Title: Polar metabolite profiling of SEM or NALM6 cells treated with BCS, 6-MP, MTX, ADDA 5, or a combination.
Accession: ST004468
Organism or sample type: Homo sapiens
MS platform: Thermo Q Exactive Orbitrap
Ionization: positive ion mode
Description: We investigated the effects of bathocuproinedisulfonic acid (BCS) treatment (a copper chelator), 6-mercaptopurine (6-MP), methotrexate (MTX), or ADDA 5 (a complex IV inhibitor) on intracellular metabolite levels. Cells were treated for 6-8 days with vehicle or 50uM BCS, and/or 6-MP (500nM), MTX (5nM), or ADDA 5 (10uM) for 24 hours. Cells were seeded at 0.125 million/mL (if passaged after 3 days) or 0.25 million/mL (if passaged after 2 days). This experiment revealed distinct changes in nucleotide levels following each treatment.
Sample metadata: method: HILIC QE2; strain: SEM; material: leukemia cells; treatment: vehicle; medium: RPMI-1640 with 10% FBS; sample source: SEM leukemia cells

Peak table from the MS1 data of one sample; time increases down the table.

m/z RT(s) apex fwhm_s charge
136.039 166 2.7e5 38 -
568.992 166 1.6e5 13 -
281.076 168 3.6e5 22 -
277.082 168 1.8e5 9 -
345.069 168 1.6e5 18 -
260.064 168 1.6e5 16 -
409.016 168 1.4e5 9 -
278.113 169 1.0e6 37 -
171.048 169 2.9e5 15 -
265.070 169 2.4e5 15 -
299.087 171 9.9e5 21 -
555.110 171 8.2e5 47 -
206.066 171 4.8e5 16 -
199.108 171 3.0e5 41 -
325.067 171 2.0e5 31 -
380.126 171 1.7e5 16 -
524.097 172 6.5e5 54 -
268.129 172 6.4e5 34 -
280.129 172 3.2e5 41 -
321.069 172 2.4e5 13 -
840.643 172 1.9e5 10 -
226.090 172 1.8e5 13 -
348.083 172 1.6e5 21 -
278.074 173 8.8e5 18 -
233.092 173 6.6e5 41 -
154.098 173 2.4e5 22 -
281.113 173 2.4e5 31 -
208.154 173 2.2e5 16 -
559.059 173 2.0e5 24 -
816.642 173 1.9e5 25 -
546.079 173 1.4e5 19 -
96.044 175 3.6e5 22 -
239.079 175 3.1e5 13 -
357.129 175 2.7e5 19 -
191.045 175 2.5e5 15 -
256.263 175 2.2e5 86 -
164.082 175 2.2e5 50 -
556.111 175 1.9e5 27 -
433.331 175 1.7e5 10 -
793.592 175 1.4e5 9 -
